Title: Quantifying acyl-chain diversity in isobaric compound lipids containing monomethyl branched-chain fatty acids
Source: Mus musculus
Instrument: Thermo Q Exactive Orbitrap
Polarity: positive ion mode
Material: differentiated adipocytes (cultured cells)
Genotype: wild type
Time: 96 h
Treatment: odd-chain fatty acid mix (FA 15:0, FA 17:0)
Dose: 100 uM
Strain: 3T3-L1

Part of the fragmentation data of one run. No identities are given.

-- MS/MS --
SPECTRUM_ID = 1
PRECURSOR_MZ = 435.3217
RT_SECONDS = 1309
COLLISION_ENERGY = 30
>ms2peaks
140.8871   100.0,
152.1813   77.2,
199.1766   85.3,
378.0114   88.4

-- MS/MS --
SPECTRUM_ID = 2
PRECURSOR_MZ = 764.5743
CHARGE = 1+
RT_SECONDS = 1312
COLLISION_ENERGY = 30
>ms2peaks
92.0087   8.9,
102.1275   100.0,
300.3422   2.9,
459.0124   3.3

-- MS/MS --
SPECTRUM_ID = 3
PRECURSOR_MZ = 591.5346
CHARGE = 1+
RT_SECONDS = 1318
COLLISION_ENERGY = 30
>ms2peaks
57.0700   100.0,
67.0541   40.8,
69.0697   64.2,
71.0854   98.1,
81.0698   51.3,
83.0855   83.8,
85.1010   61.0,
92.0091   53.2,
95.0852   91.4,
97.1007   44.6,
109.1009   49.4,
199.1182   48.3,
405.9185   40.5,
591.5266   81.9

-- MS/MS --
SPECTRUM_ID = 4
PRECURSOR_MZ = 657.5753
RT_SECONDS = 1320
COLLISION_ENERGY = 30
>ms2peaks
69.0702   47.6,
71.0490   39.6,
81.0696   53.7,
92.0084   48.3,
124.1346   36.9,
258.0768   46.2,
279.7332   37.3,
293.7610   47.2,
382.3029   80.4,
383.3075   100.0,
384.3137   82.9,
385.3204   52.2,
508.9915   46.2,
552.4901   62.3

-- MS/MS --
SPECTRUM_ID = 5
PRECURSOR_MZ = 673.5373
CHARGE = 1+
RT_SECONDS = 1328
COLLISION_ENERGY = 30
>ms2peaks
57.0698   18.6,
92.0107   45.5,
99.0800   22.4,
147.0496   15.6,
167.1035   15.1,
179.1228   16.6,
192.0733   19.1,
266.7415   15.7,
312.3351   16.8,
399.8224   18.1,
484.2921   15.7,
535.4719   25.0,
541.4250   19.1,
673.5287   100.0

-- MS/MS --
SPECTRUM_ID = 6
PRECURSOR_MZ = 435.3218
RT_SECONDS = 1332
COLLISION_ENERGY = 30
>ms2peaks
84.3252   76.5,
88.6933   81.1,
92.0073   94.6,
121.6757   81.9,
132.3420   90.7,
138.5047   92.4,
148.5486   91.5,
167.0928   100.0,
287.8711   87.6

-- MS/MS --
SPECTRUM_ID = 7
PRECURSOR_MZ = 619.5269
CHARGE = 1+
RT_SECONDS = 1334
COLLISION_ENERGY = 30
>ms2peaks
70.9756   8.8,
92.0063   11.4,
92.0115   25.5,
111.9988   9.1,
127.0496   11.2,
151.9821   11.5,
264.8098   13.4,
508.6991   15.5,
619.5215   100.0

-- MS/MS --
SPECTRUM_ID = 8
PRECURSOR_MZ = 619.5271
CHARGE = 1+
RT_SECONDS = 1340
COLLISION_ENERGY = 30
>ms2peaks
58.0847   14.5,
72.9715   14.8,
76.0965   16.3,
92.0069   39.8,
92.0116   27.8,
101.8740   19.0,
174.0834   20.9,
201.9512   20.1,
304.1949   20.3,
508.3156   20.1,
525.5007   19.2,
619.5187   100.0

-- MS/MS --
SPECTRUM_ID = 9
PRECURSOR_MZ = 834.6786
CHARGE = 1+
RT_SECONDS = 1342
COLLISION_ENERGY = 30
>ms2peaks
85.1012   5.2,
92.0091   19.0,
95.0856   8.1,
258.9273   4.9,
267.7650   4.8,
520.7221   5.6,
549.4896   6.7,
834.6721   100.0

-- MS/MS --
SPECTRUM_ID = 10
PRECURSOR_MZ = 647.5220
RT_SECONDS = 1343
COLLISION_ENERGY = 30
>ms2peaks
57.0702   23.7,
71.0851   21.5,
92.0093   78.4,
647.5149   100.0

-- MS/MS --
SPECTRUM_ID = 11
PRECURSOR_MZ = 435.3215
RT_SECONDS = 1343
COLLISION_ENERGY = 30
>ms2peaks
78.0535   77.6,
168.8731   93.2,
257.8084   97.2,
406.1799   100.0

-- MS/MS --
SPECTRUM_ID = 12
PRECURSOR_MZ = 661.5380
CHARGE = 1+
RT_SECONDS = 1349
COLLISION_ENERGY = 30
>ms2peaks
59.0327   34.4,
92.0112   41.9,
193.9755   39.9,
661.5322   100.0

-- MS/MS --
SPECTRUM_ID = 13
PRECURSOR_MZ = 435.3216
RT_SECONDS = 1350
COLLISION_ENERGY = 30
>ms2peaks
54.9258   71.3,
87.0819   70.6,
191.0747   100.0,
342.0697   92.5

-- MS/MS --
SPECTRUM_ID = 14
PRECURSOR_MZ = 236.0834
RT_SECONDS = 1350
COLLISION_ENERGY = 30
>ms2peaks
94.0284   6.0,
102.9785   5.3,
122.1276   5.3,
134.0078   5.1,
173.0554   6.1,
186.7874   5.2,
236.0832   100.0

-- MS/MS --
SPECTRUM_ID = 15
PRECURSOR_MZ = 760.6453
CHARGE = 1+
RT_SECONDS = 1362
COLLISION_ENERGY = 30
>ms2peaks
61.9559   25.3,
92.0089   51.0,
93.0695   30.6,
95.0856   42.9,
103.0717   30.9,
184.0728   100.0

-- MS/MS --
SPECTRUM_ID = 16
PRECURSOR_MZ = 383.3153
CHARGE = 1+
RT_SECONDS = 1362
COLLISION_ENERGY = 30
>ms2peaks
57.0700   100.0,
71.0491   98.8,
71.0852   62.9,
81.0694   59.8,
92.0079   75.6,
109.1020   57.5,
118.9008   58.6,
273.0887   62.3,
301.1104   64.1,
336.3876   59.0,
383.3119   71.8

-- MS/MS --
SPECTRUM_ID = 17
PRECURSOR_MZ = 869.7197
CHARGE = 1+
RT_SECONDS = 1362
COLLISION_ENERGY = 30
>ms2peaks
63.0857   24.1,
87.9207   34.0,
92.0073   66.7,
95.0856   31.4,
116.9457   28.4,
207.8562   33.7,
244.7958   32.6,
327.3460   32.7,
869.7127   100.0

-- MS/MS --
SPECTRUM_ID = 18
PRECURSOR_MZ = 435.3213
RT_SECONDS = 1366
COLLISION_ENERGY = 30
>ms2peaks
50.3725   35.3,
58.6192   38.2,
61.3760   40.4,
90.3617   42.4,
92.0062   100.0,
92.0122   94.6,
144.2938   52.2,
157.1443   44.4,
184.3374   52.5

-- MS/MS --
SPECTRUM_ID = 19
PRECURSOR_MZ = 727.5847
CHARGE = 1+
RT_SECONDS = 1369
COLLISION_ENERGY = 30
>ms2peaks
57.0698   24.9,
74.0963   65.0,
92.0065   35.5,
92.0119   33.6,
312.0504   29.9,
318.9380   31.1,
451.3812   35.7,
452.5301   28.6,
656.6196   29.6,
727.5775   100.0

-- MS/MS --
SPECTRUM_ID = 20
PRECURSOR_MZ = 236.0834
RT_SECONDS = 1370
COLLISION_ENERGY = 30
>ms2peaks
89.0546   5.1,
96.0987   5.3,
122.0738   5.6,
236.0828   100.0

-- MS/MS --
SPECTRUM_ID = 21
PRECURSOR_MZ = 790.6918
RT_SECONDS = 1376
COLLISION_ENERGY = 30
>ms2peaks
92.0120   100.0,
304.8711   61.1,
422.2134   61.3,
724.6650   78.4

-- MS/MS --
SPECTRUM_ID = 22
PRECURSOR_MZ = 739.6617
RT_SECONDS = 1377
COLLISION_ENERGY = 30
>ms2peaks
57.0700   66.1,
60.0808   77.9,
81.0694   64.7,
83.0852   64.0,
95.0853   49.4,
319.7137   47.0,
326.9200   51.5,
416.4908   46.4,
428.8058   48.8,
466.3982   50.1,
467.3969   100.0,
468.4048   54.4,
552.7596   45.6,
624.9703   58.9

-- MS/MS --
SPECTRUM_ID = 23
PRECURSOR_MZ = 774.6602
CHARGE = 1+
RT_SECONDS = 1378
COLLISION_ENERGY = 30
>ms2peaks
78.0150   45.9,
80.9475   84.4,
81.0698   91.1,
83.0854   83.1,
92.0102   100.0,
95.0853   81.5,
184.0731   87.7,
187.1485   51.1,
444.7875   57.3,
605.3329   68.6

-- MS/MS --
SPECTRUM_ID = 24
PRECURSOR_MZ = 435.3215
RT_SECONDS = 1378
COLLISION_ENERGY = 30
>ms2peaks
100.8761   84.3,
271.7145   80.3,
338.8050   89.5,
365.3054   100.0

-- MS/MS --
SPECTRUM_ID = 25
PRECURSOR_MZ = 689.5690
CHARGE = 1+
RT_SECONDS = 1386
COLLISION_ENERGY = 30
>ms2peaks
64.0075   15.9,
66.0367   19.2,
71.0856   38.4,
83.0861   16.2,
88.8653   17.0,
92.0078   22.2,
180.8739   16.7,
190.8393   18.0,
363.2292   17.1,
411.0551   21.4,
411.3480   31.6,
433.3324   31.6,
665.1528   24.5,
689.5739   100.0

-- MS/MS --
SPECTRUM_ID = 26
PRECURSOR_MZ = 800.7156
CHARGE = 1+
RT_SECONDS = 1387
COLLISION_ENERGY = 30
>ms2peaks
60.0808   4.2,
67.0539   3.6,
81.0698   4.1,
92.0050   4.0,
92.0113   6.9,
93.0696   2.9,
95.0852   2.6,
102.1275   100.0,
218.9101   2.5,
651.4009   2.4

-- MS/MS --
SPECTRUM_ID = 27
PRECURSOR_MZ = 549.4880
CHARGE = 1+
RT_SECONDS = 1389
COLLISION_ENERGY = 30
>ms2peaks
57.0700   100.0,
67.0544   66.4,
69.0697   80.4,
71.0854   54.5,
81.0695   74.3,
83.0855   54.6,
93.0359   34.3,
95.0855   58.8,
97.1014   42.7,
102.1275   60.8,
149.1337   38.4,
163.0020   32.1,
289.2792   33.0,
549.4832   80.4

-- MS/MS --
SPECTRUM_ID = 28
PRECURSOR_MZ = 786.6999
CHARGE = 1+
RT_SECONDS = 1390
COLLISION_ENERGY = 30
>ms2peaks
88.1117   100.0,
92.0074   2.9

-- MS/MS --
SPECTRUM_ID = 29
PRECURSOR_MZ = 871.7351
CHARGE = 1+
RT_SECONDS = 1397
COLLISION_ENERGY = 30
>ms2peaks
92.0092   100.0,
615.4882   71.7,
696.3839   68.8,
871.7259   96.3

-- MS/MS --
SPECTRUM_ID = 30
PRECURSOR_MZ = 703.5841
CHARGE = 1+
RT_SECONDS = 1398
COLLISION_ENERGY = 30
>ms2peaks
71.0855   25.0,
75.1013   25.2,
85.1013   26.2,
92.0064   43.8,
92.0123   58.8,
103.0757   26.4,
123.1170   28.8,
149.9417   23.2,
173.8888   26.2,
262.2624   26.1,
356.9048   26.4,
468.0359   27.1,
532.6645   27.9,
703.5751   100.0

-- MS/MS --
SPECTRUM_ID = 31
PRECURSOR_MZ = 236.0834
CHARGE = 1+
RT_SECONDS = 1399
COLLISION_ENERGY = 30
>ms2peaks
51.9562   6.8,
56.6994   5.6,
61.6136   5.8,
74.6867   7.3,
76.9619   6.5,
117.3361   9.5,
236.0825   100.0

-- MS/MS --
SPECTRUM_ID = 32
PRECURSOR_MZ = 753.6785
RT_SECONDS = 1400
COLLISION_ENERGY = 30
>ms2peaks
73.9802   72.4,
203.1925   78.4,
274.9235   87.7,
306.7356   82.3,
354.7759   90.6,
433.7703   83.3,
717.1467   100.0

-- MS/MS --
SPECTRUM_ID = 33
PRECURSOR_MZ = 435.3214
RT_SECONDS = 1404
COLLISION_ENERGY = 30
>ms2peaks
51.8053   68.4,
63.4235   66.2,
69.1150   82.3,
102.7866   77.7,
131.5108   86.2,
143.9576   100.0,
164.2417   78.3

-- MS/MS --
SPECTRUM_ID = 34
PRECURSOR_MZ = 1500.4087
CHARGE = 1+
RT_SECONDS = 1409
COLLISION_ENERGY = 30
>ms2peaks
167.0550   41.9,
225.0428   52.5,
239.0952   58.5,
240.0954   13.5,
285.0091   26.5,
299.0610   100.0,
300.0617   23.2,
344.9770   15.2,
355.0682   43.4,
356.0703   15.0,
359.0296   47.5,
360.0297   20.5,
415.0327   15.0,
1388.1586   12.7

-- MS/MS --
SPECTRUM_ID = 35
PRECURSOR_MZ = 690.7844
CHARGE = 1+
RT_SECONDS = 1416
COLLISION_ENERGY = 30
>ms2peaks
55.5089   1.4,
68.4979   1.7,
74.3485   1.8,
76.7544   4.1,
82.7832   1.7,
92.0113   1.9,
172.6551   2.0,
274.9866   2.2,
307.5596   2.2,
690.7839   100.0

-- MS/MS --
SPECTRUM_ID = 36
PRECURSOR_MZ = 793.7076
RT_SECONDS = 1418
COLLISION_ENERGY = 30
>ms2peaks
67.0541   50.6,
69.0698   60.9,
81.0692   31.6,
83.0852   37.9,
95.0857   64.3,
97.1008   51.2,
121.1016   41.7,
122.1046   35.3,
135.1172   31.2,
520.4475   43.0,
521.4423   100.0,
524.4653   34.0,
549.4735   66.2,
550.4821   39.7

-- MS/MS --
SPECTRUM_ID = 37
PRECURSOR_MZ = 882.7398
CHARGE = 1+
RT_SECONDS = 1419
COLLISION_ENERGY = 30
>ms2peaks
67.0542   85.1,
69.0701   40.5,
83.0852   50.9,
85.1006   48.8,
92.0078   40.9,
97.1014   49.1,
109.1009   100.0,
154.1216   45.0,
388.7383   42.1,
439.6727   46.2,
470.1933   44.2,
500.0929   47.0,
724.8463   49.9,
814.8366   49.4

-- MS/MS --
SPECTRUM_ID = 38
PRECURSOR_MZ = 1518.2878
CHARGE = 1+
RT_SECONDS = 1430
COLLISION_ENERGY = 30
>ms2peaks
121.0001   11.4,
166.5946   12.0,
205.6285   12.4,
349.1252   13.0,
363.3993   16.8,
423.8090   11.7,
485.8424   14.2,
548.7223   14.6,
577.0009   15.2,
624.5851   13.7,
757.6245   61.5,
762.7151   13.5,
783.6450   100.0

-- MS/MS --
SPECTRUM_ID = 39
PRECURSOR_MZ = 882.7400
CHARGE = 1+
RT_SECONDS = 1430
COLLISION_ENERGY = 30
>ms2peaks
67.0541   61.4,
71.0854   51.3,
81.0698   65.9,
93.0503   43.6,
95.0852   95.0,
97.1005   53.7,
98.1355   52.1,
109.1008   100.0,
121.1006   52.5,
134.1495   42.2,
228.8051   41.7,
461.5087   48.0

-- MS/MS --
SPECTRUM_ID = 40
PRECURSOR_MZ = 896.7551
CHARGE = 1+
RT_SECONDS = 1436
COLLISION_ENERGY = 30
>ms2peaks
67.0539   59.3,
69.0698   49.9,
71.0853   32.9,
81.0698   39.5,
83.0858   39.2,
92.0069   83.7,
92.0130   67.0,
95.0855   79.2,
109.1013   100.0,
173.1181   36.4,
370.6678   40.2,
403.8970   37.0,
480.2921   43.6,
565.8041   41.5

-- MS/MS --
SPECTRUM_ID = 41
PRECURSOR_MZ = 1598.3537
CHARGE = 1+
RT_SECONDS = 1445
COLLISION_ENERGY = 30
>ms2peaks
313.0955   7.8,
543.4344   12.3,
547.4736   23.4,
569.4532   22.4,
570.4590   15.2,
660.2167   11.5,
694.6870   11.6,
797.6638   65.9,
798.6626   55.2,
823.6791   86.0,
824.6786   100.0,
1017.8152   12.7,
1215.6129   13.3,
1508.7678   11.7

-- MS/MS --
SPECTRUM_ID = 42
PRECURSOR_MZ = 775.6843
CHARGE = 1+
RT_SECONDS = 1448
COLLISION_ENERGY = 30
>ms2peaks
57.0702   44.0,
69.0699   48.2,
71.0855   53.5,
81.0698   75.6,
83.0855   78.2,
85.1014   52.9,
92.0082   46.6,
95.0853   100.0,
184.0728   45.7,
276.9122   39.4,
347.3565   43.0,
409.3108   38.9,
521.4560   79.5,
547.4682   42.0

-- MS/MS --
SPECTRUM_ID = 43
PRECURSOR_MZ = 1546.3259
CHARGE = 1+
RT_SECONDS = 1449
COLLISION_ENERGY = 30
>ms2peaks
120.4002   8.5,
138.2491   8.3,
148.8687   9.7,
163.5514   9.3,
371.8863   10.9,
521.4568   17.4,
543.4376   12.1,
569.4543   11.4,
771.6321   35.7,
772.6496   45.0,
797.6619   100.0,
798.6661   53.6

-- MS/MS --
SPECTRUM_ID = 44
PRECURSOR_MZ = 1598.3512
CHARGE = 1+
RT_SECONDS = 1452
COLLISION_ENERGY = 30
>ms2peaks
192.1592   3.4,
214.4994   3.9,
215.0634   3.7,
215.0856   4.1,
277.4305   5.1,
484.2600   5.1,
543.4388   6.9,
547.4744   9.5,
569.4549   16.1,
797.6574   76.1,
823.6801   100.0,
849.6950   7.0

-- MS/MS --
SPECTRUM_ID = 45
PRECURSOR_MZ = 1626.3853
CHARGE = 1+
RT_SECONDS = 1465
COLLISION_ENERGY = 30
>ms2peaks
215.5641   5.0,
463.1858   6.4,
547.4728   9.0,
557.4561   7.5,
561.4847   9.3,
569.4550   8.5,
583.4648   15.5,
644.2227   7.6,
811.6771   62.4,
812.6796   53.2,
837.6918   100.0,
838.6996   76.8,
1323.3866   8.4,
1366.3225   10.3

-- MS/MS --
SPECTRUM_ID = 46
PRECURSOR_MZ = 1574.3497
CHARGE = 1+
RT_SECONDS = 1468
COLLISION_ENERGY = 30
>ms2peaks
156.6641   3.4,
243.2113   3.8,
258.0291   4.5,
281.8443   5.3,
355.3865   4.3,
410.9912   4.6,
535.4729   10.1,
543.4352   5.6,
557.4549   11.2,
596.6772   5.3,
765.5992   5.0,
785.6608   59.3,
811.6736   100.0,
1421.7686   5.9

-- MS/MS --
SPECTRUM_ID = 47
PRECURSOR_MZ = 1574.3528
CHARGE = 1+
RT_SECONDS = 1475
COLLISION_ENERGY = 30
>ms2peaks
143.4614   11.0,
173.9650   11.8,
212.4538   13.2,
352.9131   15.2,
356.1115   16.3,
422.9992   15.1,
726.3329   21.9,
785.6629   64.4,
786.6659   54.0,
811.6710   74.2,
812.6815   100.0,
948.7875   19.1,
1275.5961   20.0,
1455.0551   18.3

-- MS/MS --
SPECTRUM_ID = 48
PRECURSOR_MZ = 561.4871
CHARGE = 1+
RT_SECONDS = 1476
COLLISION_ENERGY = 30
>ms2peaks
67.0541   71.0,
69.0700   66.5,
81.0698   100.0,
83.0855   58.3,
92.0116   69.9,
95.0853   93.9,
97.1013   28.5,
109.1010   40.1,
121.1000   62.3,
135.1162   67.3,
191.0298   33.6,
264.1758   32.1,
492.3031   36.3,
561.4827   50.7

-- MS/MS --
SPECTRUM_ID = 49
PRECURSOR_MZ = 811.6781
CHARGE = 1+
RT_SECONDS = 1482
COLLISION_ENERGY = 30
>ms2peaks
74.0966   19.5,
83.0848   24.0,
95.0851   18.5,
108.8431   17.1,
153.0063   19.2,
271.9010   19.6,
452.3551   22.0,
597.1898   22.3,
811.6709   100.0

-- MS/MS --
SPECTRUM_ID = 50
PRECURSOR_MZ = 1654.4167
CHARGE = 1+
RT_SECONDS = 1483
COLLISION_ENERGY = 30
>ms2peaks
303.4520   11.1,
421.6694   10.5,
542.0486   10.0,
556.5028   10.0,
569.4471   14.9,
575.5016   15.3,
576.5089   10.5,
597.4870   15.9,
601.0543   10.1,
825.6959   75.7,
826.6893   95.6,
851.7057   100.0,
852.7137   97.1,
991.1784   11.8

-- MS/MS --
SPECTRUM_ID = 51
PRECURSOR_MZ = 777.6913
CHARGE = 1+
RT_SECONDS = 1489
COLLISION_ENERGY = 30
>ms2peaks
57.0698   100.0,
67.0541   82.4,
69.0698   50.7,
71.0854   86.0,
81.0698   62.9,
83.0856   65.6,
85.1010   68.7,
92.0088   88.7,
95.0853   97.0,
97.1006   72.4,
521.4512   58.6,
523.4719   91.7,
535.4654   46.6,
549.4888   66.0

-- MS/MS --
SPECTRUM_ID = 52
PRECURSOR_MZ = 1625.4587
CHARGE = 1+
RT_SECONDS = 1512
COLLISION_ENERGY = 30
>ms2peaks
137.1306   17.6,
193.5511   19.7,
210.6592   31.0,
214.9683   22.6,
242.7911   27.6,
425.7354   30.0,
535.4725   95.7,
537.4915   31.4,
547.4752   33.6,
549.4891   94.7,
561.4896   40.1,
563.5065   100.0,
759.9022   31.0,
1161.9579   34.1

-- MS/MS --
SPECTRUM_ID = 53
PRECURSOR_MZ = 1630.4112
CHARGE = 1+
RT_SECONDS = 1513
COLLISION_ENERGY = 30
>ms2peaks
354.4438   3.6,
514.5593   3.2,
535.4726   4.2,
549.4858   5.4,
557.4603   3.2,
559.4713   3.3,
563.5119   3.9,
571.4694   6.3,
583.4578   4.0,
585.4824   4.8,
597.4853   3.8,
813.6943   70.7,
839.7069   100.0,
1007.1145   3.7

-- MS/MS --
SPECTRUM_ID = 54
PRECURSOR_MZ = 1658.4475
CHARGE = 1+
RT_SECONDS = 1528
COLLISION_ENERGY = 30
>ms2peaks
174.3813   6.2,
214.7190   6.2,
350.2726   6.9,
489.3758   7.1,
549.4859   14.2,
571.4647   14.2,
597.4741   8.3,
827.7075   49.7,
828.7155   54.0,
846.1829   8.5,
853.7254   100.0,
854.7308   94.7,
943.3478   8.7,
1107.5200   9.8

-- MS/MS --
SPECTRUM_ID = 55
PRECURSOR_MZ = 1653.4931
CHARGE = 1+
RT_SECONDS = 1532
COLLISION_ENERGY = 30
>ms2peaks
121.1006   9.8,
135.1161   8.1,
482.2289   12.5,
505.8583   8.0,
549.4887   100.0,
550.4941   38.5,
551.5052   30.0,
552.5085   10.3,
563.4966   10.7,
564.5057   14.2,
575.5039   34.5,
576.5089   11.1,
577.5183   56.8,
578.5198   21.9

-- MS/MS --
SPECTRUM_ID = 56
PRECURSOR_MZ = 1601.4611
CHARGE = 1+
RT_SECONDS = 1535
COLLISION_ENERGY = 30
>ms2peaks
225.2214   16.3,
239.2350   15.8,
325.9685   16.4,
516.2902   17.3,
523.4699   90.1,
524.4747   28.9,
537.4880   45.5,
549.4885   100.0,
550.4922   57.4,
551.5013   79.2,
552.5012   36.7,
614.7596   17.8,
866.5261   15.7,
1217.7134   17.5

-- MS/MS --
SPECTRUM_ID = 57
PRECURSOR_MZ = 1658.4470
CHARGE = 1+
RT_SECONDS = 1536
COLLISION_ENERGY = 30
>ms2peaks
310.4331   6.5,
330.2647   6.7,
549.4880   16.6,
571.4698   17.9,
572.4691   8.8,
588.7318   8.8,
615.5813   8.3,
827.7133   53.1,
827.8564   9.4,
828.7105   47.0,
853.7238   90.8,
854.7286   100.0,
1083.6241   9.0,
1288.3710   10.0

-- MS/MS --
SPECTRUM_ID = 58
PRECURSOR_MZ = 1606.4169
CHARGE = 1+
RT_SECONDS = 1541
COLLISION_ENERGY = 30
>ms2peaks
115.6014   5.0,
139.4802   5.3,
190.8122   5.8,
203.0776   6.6,
290.2107   7.5,
522.5515   9.3,
551.5098   9.7,
701.5609   11.8,
801.6921   62.1,
827.7101   100.0,
995.4490   13.0

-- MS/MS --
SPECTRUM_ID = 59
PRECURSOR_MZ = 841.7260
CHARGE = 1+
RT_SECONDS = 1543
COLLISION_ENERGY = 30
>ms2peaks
69.0700   15.8,
71.0854   17.0,
81.0699   17.1,
83.0854   14.2,
85.1010   16.1,
92.0107   37.4,
95.0853   30.5,
105.9038   12.2,
109.1014   13.0,
123.1160   15.2,
563.4998   15.9,
571.4695   15.5,
585.4820   19.3,
841.7165   100.0

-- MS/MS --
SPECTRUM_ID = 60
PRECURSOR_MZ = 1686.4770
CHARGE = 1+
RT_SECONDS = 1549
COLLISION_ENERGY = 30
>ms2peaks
121.2728   7.9,
214.9961   9.6,
215.3320   10.3,
218.4288   8.1,
311.7716   9.9,
423.2749   13.0,
482.5320   12.5,
585.4882   17.3,
841.7281   67.7,
842.7213   61.0,
867.7414   100.0,
868.7416   84.1,
1247.1731   14.9,
1482.6498   14.6

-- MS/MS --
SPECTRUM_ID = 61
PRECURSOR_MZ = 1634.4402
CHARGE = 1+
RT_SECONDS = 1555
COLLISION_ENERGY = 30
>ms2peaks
214.9500   4.9,
215.3867   4.6,
217.2854   4.6,
316.0922   5.3,
358.6050   4.9,
434.0700   5.5,
462.5341   5.7,
551.5043   8.2,
559.4766   6.9,
585.4827   8.8,
814.3886   6.6,
815.7130   60.2,
841.7270   100.0,
1200.0521   7.9

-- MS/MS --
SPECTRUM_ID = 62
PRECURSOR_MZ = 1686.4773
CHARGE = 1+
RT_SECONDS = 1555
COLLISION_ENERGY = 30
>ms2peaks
124.4000   4.4,
162.4609   6.4,
228.0716   7.2,
231.5573   6.1,
415.6252   7.7,
487.7748   8.1,
505.5893   7.4,
585.4882   14.6,
841.7294   70.6,
842.7288   46.5,
842.8847   9.9,
867.7418   100.0,
868.7448   80.9,
1447.9287   11.9

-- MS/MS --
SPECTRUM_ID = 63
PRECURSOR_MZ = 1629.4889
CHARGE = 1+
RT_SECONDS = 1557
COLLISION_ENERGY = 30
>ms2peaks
155.6588   9.5,
336.8773   10.4,
338.1490   10.1,
385.4583   13.2,
417.2013   11.5,
506.3008   11.6,
537.4848   100.0,
549.4849   27.1,
551.5006   60.2,
563.5019   75.3,
565.5172   26.8,
577.5110   24.3,
987.1619   13.3,
1226.0975   13.2

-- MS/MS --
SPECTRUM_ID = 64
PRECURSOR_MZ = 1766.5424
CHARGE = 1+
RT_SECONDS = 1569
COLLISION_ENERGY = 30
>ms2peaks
127.0914   7.5,
127.3191   6.6,
266.2792   10.5,
271.3307   11.0,
304.0450   10.7,
530.6582   18.9,
596.6481   12.7,
625.5154   39.0,
881.7491   70.6,
882.7545   63.1,
907.7679   100.0,
908.7800   81.3,
1726.2446   18.3

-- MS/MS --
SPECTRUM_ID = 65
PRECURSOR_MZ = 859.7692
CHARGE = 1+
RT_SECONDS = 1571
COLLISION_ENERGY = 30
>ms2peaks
67.0541   68.1,
69.0697   85.5,
71.0855   72.6,
81.0698   92.6,
83.0852   51.7,
85.1010   62.6,
92.0122   58.8,
95.0853   100.0,
97.1010   74.7,
109.1009   85.8,
111.1171   43.2,
121.1010   57.7,
577.5147   59.4,
603.5291   64.6

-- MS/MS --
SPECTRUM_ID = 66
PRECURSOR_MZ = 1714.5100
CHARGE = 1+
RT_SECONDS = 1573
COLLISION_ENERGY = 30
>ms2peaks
159.0014   2.8,
265.4558   3.5,
329.6218   3.3,
502.1255   4.5,
551.4978   5.0,
577.5214   16.0,
599.5022   19.3,
600.4985   7.2,
855.7394   63.9,
856.7493   49.7,
881.6039   6.4,
881.7548   100.0,
882.7603   97.1,
1205.3010   5.6

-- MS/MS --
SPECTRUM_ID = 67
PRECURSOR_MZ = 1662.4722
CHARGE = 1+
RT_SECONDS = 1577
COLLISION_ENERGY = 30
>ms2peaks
161.9543   3.0,
184.5598   3.3,
306.8732   4.2,
352.0075   5.1,
480.1643   4.9,
509.0497   5.5,
551.5053   8.6,
565.2483   5.1,
573.4827   10.8,
582.3177   5.9,
599.5062   8.2,
829.7208   44.1,
855.7405   100.0,
1445.5660   6.2

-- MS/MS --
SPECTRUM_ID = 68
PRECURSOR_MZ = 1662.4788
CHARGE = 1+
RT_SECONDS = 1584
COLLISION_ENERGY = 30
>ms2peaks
117.6843   4.1,
126.1308   4.7,
162.6426   5.4,
551.5033   19.3,
573.4840   15.9,
599.5049   17.8,
751.8019   8.8,
829.7204   72.7,
830.7179   64.3,
855.7369   100.0,
856.7456   98.9

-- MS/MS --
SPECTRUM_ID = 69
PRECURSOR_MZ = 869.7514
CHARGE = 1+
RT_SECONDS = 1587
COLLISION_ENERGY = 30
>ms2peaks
92.0095   31.1,
95.0859   27.7,
97.1013   26.7,
99.8766   24.4,
194.8420   26.3,
246.0119   27.9,
347.2552   32.1,
428.0353   31.1,
577.5159   39.3,
845.5061   28.2,
869.7422   100.0

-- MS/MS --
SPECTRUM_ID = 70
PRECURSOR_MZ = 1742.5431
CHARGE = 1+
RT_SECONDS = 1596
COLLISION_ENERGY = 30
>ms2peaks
135.6952   7.9,
155.2890   8.4,
260.1443   11.2,
340.8671   12.6,
353.1540   14.8,
498.6255   14.5,
613.5152   15.5,
869.7596   71.4,
870.7577   70.2,
895.7747   100.0,
896.7733   84.4

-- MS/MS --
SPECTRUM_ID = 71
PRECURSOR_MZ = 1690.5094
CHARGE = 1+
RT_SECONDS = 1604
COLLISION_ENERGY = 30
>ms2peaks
151.6098   4.5,
156.7491   4.8,
189.8741   4.8,
295.9154   5.3,
565.5166   8.6,
573.4962   8.5,
587.5014   11.9,
613.5073   8.2,
843.7393   60.0,
844.7418   57.7,
869.7595   100.0,
870.7596   87.1,
1228.8751   8.7,
1400.5182   8.2

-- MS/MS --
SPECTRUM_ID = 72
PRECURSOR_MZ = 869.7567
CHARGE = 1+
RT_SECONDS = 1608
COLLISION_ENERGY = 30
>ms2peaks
69.0695   10.5,
71.0857   18.9,
81.0698   12.4,
92.0122   18.0,
95.0856   11.8,
97.1005   12.4,
109.1009   13.1,
133.9028   13.4,
226.8675   12.7,
749.6762   13.6,
869.7491   100.0

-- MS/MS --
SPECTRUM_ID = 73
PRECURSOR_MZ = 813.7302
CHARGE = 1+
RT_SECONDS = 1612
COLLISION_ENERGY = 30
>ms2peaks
57.0700   16.6,
71.0855   19.7,
85.1013   11.8,
89.9368   7.6,
92.0072   24.2,
92.0132   15.6,
184.0734   8.2,
433.9673   10.3,
508.8493   8.5,
613.2133   9.6,
813.7283   100.0

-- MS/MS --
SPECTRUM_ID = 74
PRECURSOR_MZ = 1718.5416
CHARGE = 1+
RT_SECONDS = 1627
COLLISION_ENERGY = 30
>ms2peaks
127.4309   5.9,
185.6838   7.5,
301.3274   10.1,
414.1256   10.0,
504.7538   12.0,
857.7563   53.5,
858.7551   52.5,
883.7738   100.0,
884.7653   88.5,
993.9933   14.3

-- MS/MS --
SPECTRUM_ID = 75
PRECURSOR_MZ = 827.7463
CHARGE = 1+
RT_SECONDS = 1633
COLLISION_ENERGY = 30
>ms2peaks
71.0855   14.8,
85.1013   8.2,
91.9727   7.8,
92.0086   8.6,
95.0859   6.3,
118.1006   5.9,
267.9731   7.4,
272.1904   8.0,
827.7383   100.0

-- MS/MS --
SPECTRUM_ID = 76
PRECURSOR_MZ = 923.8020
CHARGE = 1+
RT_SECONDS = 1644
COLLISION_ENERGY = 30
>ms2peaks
78.0463   19.9,
92.0090   32.6,
127.1203   20.9,
360.2652   22.5,
923.7944   100.0

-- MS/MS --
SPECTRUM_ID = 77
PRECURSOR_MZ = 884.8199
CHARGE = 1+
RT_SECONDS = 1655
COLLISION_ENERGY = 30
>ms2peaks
67.0542   36.0,
69.0698   36.6,
81.0699   100.0,
92.0069   37.4,
93.0699   37.9,
95.0853   72.2,
109.1011   34.8,
121.1010   52.9,
123.1177   40.6,
147.1169   34.4,
301.0903   33.9,
354.3862   34.0,
360.9809   33.5,
400.9462   32.7

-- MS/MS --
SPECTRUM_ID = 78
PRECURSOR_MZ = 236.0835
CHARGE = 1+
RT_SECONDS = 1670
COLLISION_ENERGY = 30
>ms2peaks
56.6435   4.8,
73.2259   6.1,
88.8215   5.9,
89.2061   6.0,
92.0101   7.5,
221.5075   7.7,
236.0821   100.0

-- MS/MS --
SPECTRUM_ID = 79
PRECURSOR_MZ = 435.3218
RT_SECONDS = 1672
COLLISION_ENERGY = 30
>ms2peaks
60.2158   67.7,
61.3806   68.1,
66.5168   62.7,
76.6891   65.2,
81.3813   72.2,
86.4134   78.8,
245.2311   87.2,
318.2855   83.9,
416.5986   100.0

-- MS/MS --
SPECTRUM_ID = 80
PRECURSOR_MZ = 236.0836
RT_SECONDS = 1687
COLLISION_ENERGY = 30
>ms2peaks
74.8830   4.6,
86.8698   4.7,
92.0112   7.3,
94.0034   5.2,
154.8728   4.7,
236.0823   100.0

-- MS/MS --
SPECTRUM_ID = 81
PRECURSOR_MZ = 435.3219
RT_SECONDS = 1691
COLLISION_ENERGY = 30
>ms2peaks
67.0539   72.4,
88.1117   95.9,
92.0115   75.8,
136.0299   77.9,
215.0172   100.0,
365.2270   91.2,
377.2314   91.5

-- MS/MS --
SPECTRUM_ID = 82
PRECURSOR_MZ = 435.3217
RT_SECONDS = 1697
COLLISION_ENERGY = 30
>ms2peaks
51.6698   83.7,
65.5163   79.2,
71.3296   79.7,
71.6081   82.9,
93.5164   94.1,
110.4115   91.3,
110.5449   88.0,
130.0322   86.0,
153.7189   87.9,
207.8318   100.0,
241.3692   94.6

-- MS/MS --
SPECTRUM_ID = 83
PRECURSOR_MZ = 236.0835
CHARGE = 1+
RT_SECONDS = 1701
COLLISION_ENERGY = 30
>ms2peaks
92.0086   9.2,
102.0399   5.5,
130.1053   5.5,
145.0563   5.9,
236.0826   100.0

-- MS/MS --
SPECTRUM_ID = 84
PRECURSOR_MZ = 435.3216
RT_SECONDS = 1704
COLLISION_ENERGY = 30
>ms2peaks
83.9163   21.4,
92.0087   100.0,
149.0225   25.9,
169.8131   23.5

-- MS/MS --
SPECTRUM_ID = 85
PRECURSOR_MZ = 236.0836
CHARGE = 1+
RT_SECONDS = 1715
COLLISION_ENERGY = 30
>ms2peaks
92.0073   4.8,
96.9822   4.9,
169.0084   4.6,
174.9098   4.8,
236.0832   100.0

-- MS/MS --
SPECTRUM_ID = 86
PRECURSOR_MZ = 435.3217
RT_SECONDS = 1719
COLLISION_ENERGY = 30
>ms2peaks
51.0553   18.8,
53.5014   22.7,
60.8433   22.4,
77.4120   21.2,
92.0111   100.0,
106.4036   23.1,
115.7376   22.6,
119.4064   20.5,
127.2899   26.9,
394.6932   25.9

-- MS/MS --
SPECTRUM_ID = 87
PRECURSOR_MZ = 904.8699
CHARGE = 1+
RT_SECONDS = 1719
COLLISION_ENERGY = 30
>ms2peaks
71.0854   100.0,
85.1007   80.1,
97.1016   26.6,
102.1276   44.8,
244.2181   26.1,
288.7850   30.9

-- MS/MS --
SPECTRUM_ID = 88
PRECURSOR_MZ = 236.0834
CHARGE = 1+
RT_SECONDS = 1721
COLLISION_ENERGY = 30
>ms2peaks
60.8956   4.1,
119.8366   4.9,
120.8595   5.0,
236.0823   100.0

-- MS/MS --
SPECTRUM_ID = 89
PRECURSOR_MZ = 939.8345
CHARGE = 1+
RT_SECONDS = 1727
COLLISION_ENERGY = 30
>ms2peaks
121.0556   22.3,
211.7643   27.6,
381.9656   30.2,
571.4695   38.4,
939.8260   100.0

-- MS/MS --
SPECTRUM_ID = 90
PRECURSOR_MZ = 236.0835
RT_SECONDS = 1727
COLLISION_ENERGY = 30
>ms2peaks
92.0081   14.1,
132.9497   5.6,
174.1076   6.0,
236.0822   100.0

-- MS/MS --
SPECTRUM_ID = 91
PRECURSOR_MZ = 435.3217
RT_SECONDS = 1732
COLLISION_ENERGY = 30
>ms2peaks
92.0085   88.9,
241.8693   94.2,
387.7943   96.4,
401.4231   100.0
